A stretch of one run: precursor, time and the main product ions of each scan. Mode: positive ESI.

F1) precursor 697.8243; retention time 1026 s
mz = [107.0503, 111.0836, 164.0123, 226.9530, 267.2633, 269.9505, 284.2016, 284.7621, 285.1756, 311.2910, 335.3125, 348.8181, 361.1065, 365.1105, 367.0407, 396.2638, 414.2361, 443.2560, 457.2888, 471.2612, 533.4664, 559.4742, 560.4818, 653.4120, 653.8597, 667.4636, 667.4722, 668.4566]
I = [35, 36, 36, 36, 41, 40, 50, 40, 35, 50, 36, 36, 45, 44, 40, 36, 35, 36, 44, 36, 100, 74, 50, 76, 36, 100, 70, 46]

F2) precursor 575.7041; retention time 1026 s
mz = [173.0890, 177.0169, 219.1700, 337.2391, 432.9961, 464.8942, 507.9482, 557.3578]
I = [94, 68, 68, 100, 74, 68, 81, 75]

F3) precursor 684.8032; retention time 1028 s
mz = [93.0683, 109.1064, 111.1193, 120.9688, 123.1162, 149.1343, 164.0074, 205.2040, 213.1669, 223.2058, 251.2395, 264.2303, 399.1870, 436.4352, 441.2957, 521.4549, 522.4615, 537.2531, 538.4207, 543.4404, 549.5308, 555.3864, 577.4296, 582.6436, 600.4771, 619.4432, 641.4078, 681.5043]
I = [22, 24, 20, 77, 24, 20, 81, 28, 20, 23, 22, 21, 22, 21, 22, 100, 44, 24, 21, 51, 22, 26, 29, 25, 24, 31, 26, 23]

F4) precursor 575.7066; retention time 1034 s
mz = [159.0425, 203.7724, 284.8151, 313.9014, 323.3275, 337.0338, 347.9111, 363.4462, 367.6920, 371.2375, 443.4711, 456.7943, 483.2926, 489.1501, 492.2840, 512.8470, 531.0071, 545.5721, 545.6557, 559.4301, 572.3808, 572.4474, 572.8331, 572.9713, 573.4823, 573.7336, 573.9265, 574.1865]
I = [76, 80, 95, 81, 78, 71, 73, 92, 100, 88, 76, 88, 76, 83, 86, 80, 78, 73, 85, 81, 73, 78, 97, 86, 100, 73, 85, 80]

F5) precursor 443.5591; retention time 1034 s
mz = [132.1149, 167.0581, 308.7055, 324.2441, 355.8689, 378.9294, 413.2314, 426.9834, 436.1933, 440.3289, 440.4300, 441.2997, 441.3492, 441.8947]
I = [67, 78, 61, 64, 79, 97, 57, 100, 57, 43, 52, 97, 96, 79]

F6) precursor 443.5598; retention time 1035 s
mz = [135.0031, 159.1178, 163.1845, 187.0698, 223.7920, 226.9478, 249.7588, 315.1541, 335.2352, 338.9433, 372.7957, 376.0337, 405.3054, 423.3564, 424.3806, 436.3512, 441.3170, 441.8007]
I = [83, 79, 100, 83, 77, 55, 85, 68, 68, 87, 91, 70, 66, 72, 68, 66, 83, 77]

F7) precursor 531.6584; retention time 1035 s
mz = [113.0106, 158.9572, 187.0371, 204.1560, 311.2558, 332.3524, 349.9591, 365.3606, 376.3695, 398.6987, 420.7851, 431.2248, 434.2050, 449.9434, 452.5344, 460.2198, 479.1241, 483.2882, 509.8862, 515.4323, 526.0757, 526.4363, 529.4309]
I = [79, 77, 89, 100, 87, 77, 74, 74, 94, 81, 85, 77, 100, 94, 81, 98, 83, 81, 89, 83, 94, 87, 98]

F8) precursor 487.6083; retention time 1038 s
mz = [136.1152, 175.1314, 244.1462, 268.8397, 314.2859, 342.6757, 347.0433, 350.7228, 358.3525, 362.7677, 364.3802, 378.9025, 379.2550, 381.1523, 388.2788, 442.9059, 458.2033, 484.3652, 485.3421, 485.9343]
I = [77, 54, 58, 51, 61, 54, 61, 64, 54, 54, 52, 81, 52, 100, 51, 68, 70, 86, 36, 75]

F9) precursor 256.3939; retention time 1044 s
mz = [102.0917, 163.9249, 170.0858, 175.1470, 178.8877, 187.1432, 190.0452, 192.8700, 211.1491]
I = [76, 100, 57, 79, 56, 63, 73, 77, 74]

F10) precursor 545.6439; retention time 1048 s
mz = [217.0095, 251.2324, 304.9635, 311.2485, 339.9658, 377.2150, 382.3491, 410.1747, 416.3068, 441.6957, 455.3405, 457.0490, 481.3693, 489.3564, 499.0259, 499.3542, 504.9508, 504.9910, 511.3695, 541.3873, 543.3414, 543.3795]
I = [82, 69, 56, 72, 67, 65, 65, 100, 78, 74, 67, 76, 72, 74, 67, 72, 76, 85, 76, 67, 65, 54]

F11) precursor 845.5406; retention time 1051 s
mz = [109.0999, 226.9449, 236.1623, 238.9505, 242.9224, 243.9562, 253.1030, 265.9597, 282.0779, 364.1328, 396.3616, 414.3037, 434.2295, 439.7659, 441.2955, 533.1593, 541.4337, 549.4873, 568.5213, 570.4492, 625.5256, 646.7892, 663.7197, 675.4883, 694.3304, 706.4484, 709.0306, 843.4127]
I = [71, 51, 63, 43, 45, 49, 51, 47, 51, 66, 60, 46, 63, 54, 70, 51, 45, 45, 54, 43, 57, 47, 48, 75, 68, 100, 47, 46]

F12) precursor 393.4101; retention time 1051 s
mz = [137.8921, 151.1063, 157.1010, 186.9309, 219.0515, 312.7845, 313.7037, 334.2520, 337.2710, 377.3354, 391.3096, 391.8151]
I = [77, 77, 77, 65, 79, 72, 61, 68, 63, 100, 84, 95]

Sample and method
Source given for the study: Microbial and fungal isolates from lichen
MS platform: maXis
Material: agar culture extract
Data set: Lichen isolates
